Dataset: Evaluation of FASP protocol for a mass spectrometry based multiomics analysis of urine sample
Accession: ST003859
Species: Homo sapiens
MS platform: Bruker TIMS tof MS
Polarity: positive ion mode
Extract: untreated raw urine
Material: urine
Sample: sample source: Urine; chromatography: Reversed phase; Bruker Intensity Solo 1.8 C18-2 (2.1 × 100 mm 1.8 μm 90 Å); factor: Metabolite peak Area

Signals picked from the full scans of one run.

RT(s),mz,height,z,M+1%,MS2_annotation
564,464.185,6.1e4,1,26,C23H30NO9+
564,288.155,4.4e4,1,17,
566,429.221,2.0e4,1,33,
568,316.243,8.9e4,1,22,C17H34NO4+
573,285.177,3.2e4,1,14,
574,478.200,2.6e4,1,29,
578,328.243,1.8e5,1,24,
579,463.226,9.8e3,-,-,
580,287.196,3.1e4,1,21,
580,476.185,1.1e4,1,34,
581,316.243,1.2e4,1,35,
584,361.196,1.1e4,1,24,
584,509.267,1.1e4,-,-,
588,328.243,3.0e4,1,24,
588,330.259,1.9e4,-,-,
588,553.286,2.7e4,1,33,
593,201.052,5.8e4,1,16,
593,290.098,4.4e4,1,19,C15H16NO5+
593,465.242,1.9e4,1,32,
593,478.200,3.9e4,1,26,
597,353.097,1.3e4,1,21,C20H17O6+
598,330.259,4.5e4,1,19,
600,182.115,1.1e4,1,12,
601,307.197,8.4e4,1,22,
601,329.178,2.6e4,1,23,
601,635.368,2.0e4,1,36,
602,451.187,1.1e4,1,28,
602,555.302,1.3e4,1,38,
602,291.116,1.0e4,1,15,
603,482.231,1.4e4,1,27,
606,274.270,7.7e5,1,25,
606,274.737,1.7e4,-,-,
608,403.188,1.1e4,1,21,
610,230.244,3.7e5,1,18,
610,318.295,2.1e4,1,22,
611,342.259,4.1e4,1,23,C19H36NO4+
613,555.302,1.3e5,1,33,
616,290.265,3.5e5,1,22,C16H36NO3+
618,244.260,4.6e4,1,17,
618,355.167,5.5e4,1,19,
618,687.346,1.3e4,1,33,
620,254.244,1.8e4,1,22,
620,272.254,4.0e4,1,21,
624,237.145,1.8e4,1,20,
626,257.222,5.0e4,1,25,
627,302.264,7.8e4,1,21,
632,535.280,1.8e4,1,28,
644,212.017,2.5e4,1,11,
645,209.114,7.1e4,1,15,
645,251.124,3.5e4,-,-,
645,269.134,2.4e4,1,14,
646,467.146,4.2e4,1,23,
650,255.207,6.2e4,1,25,
650,273.217,4.5e4,1,26,
650,489.239,4.4e4,1,28,
650,527.289,3.5e4,1,29,
650,484.284,2.7e4,1,30,
650,291.228,2.3e4,1,23,C19H31O2+
650,467.257,9.7e3,1,28,
651,431.236,8.3e4,1,29,C25H35O6+
651,449.247,1.4e4,1,35,
652,739.467,1.4e4,-,-,
658,739.467,1.2e4,1,56,
659,955.489,1.3e4,-,-,
659,427.154,1.0e4,1,24,
667,299.232,1.0e4,1,22,
679,432.304,1.0e4,-,-,
687,448.299,1.0e5,1,32,C26H42NO5+
687,470.281,1.8e4,1,30,C26H41NNaO5+
687,288.249,3.6e4,1,17,C16H34NO3+
688,250.174,1.2e4,1,18,
690,319.222,1.2e4,1,22,
699,437.208,1.2e4,-,-,
719,422.249,1.7e4,1,29,
732,425.130,1.4e4,1,30,
737,409.156,2.7e4,1,25,
755,209.114,1.6e4,1,13,
791,354.095,1.5e4,1,21,C16H20NO6S+
867,354.095,1.3e4,-,-,C16H20NO6S+
919,299.157,2.5e4,-,-,
959,301.137,2.2e4,1,18,
967,813.672,1.5e4,-,-,C47H94N2O6P+
1003,731.595,1.1e4,-,-,C41H84N2O6P+
1018,786.589,1.9e4,1,51,PC 36:2; C44H84NO8P [M+H]+
1019,761.577,1.1e4,-,-,
1024,758.558,2.6e4,-,-,C42H81NO8P+
1025,760.573,2.2e4,-,-,C42H82NO8P [M+H]+
1031,429.312,1.0e4,1,24,
1034,759.561,1.2e4,-,-,
1034,385.287,1.2e4,1,22,
1035,341.261,1.2e4,1,20,
1043,810.587,1.0e4,-,-,C46H84NO8P [M+H]+
1049,781.544,1.1e4,-,-,
1051,783.559,9.7e3,-,-,
1054,808.570,1.6e4,-,-,
1056,487.353,1.5e4,-,-,
1057,780.540,2.0e4,-,-,C42H80NNaO8P+
1058,782.555,2.1e4,-,-,
1058,443.328,2.0e4,1,25,
1059,399.302,2.0e4,1,33,
1063,355.276,1.7e4,-,-,
1075,256.260,3.3e4,1,20,
1082,702.541,1.1e4,-,-,
1083,304.257,1.6e4,-,-,C18H35NNaO+
1088,701.537,2.3e4,-,-,
1089,282.275,5.3e4,1,21,
1092,559.123,1.7e4,1,52,
1100,703.553,2.3e4,-,-,
1100,501.369,1.1e4,-,-,
1103,413.317,1.4e4,1,28,
1103,457.343,1.3e4,1,35,
1112,442.401,2.4e4,1,36,C30H52NO+
1126,523.316,1.5e4,1,30,
1129,406.323,3.7e4,1,26,C23H45NNaO3+
1142,633.141,1.6e4,1,50,
1151,471.098,1.4e4,1,24,
1199,413.260,5.4e4,1,29,
1202,707.159,2.0e4,1,61,
1204,393.292,1.1e4,1,27,
1219,464.383,5.6e4,1,33,
1220,419.271,1.7e4,1,27,
1222,375.245,2.2e4,-,-,
1230,703.553,3.5e4,-,-,
1232,687.552,1.3e4,-,-,
1235,685.543,8.5e4,1,49,
1244,704.557,1.9e4,1,29,
1249,360.318,1.4e4,1,27,
1250,338.337,4.0e4,1,25,C22H44NO+
1258,702.541,1.3e4,-,-,
1261,701.538,2.5e4,-,-,
1265,770.840,2.1e4,-,-,
1266,226.948,1.1e5,1,3,
1266,362.921,4.8e4,-,-,
1266,430.908,4.6e4,-,-,
1266,566.880,2.6e4,-,-,
1266,702.853,2.5e4,-,-,
1266,242.922,2.3e4,-,-,
1266,498.894,2.0e4,-,-,
1266,90.975,1.9e4,-,-,
1266,634.867,1.9e4,-,-,
1266,158.962,1.8e4,-,-,
1266,780.541,1.4e4,1,48,
1266,782.556,1.7e4,1,49,
1266,288.918,1.2e4,-,-,
1268,758.559,1.2e4,1,50,
1268,760.573,1.0e4,1,48,
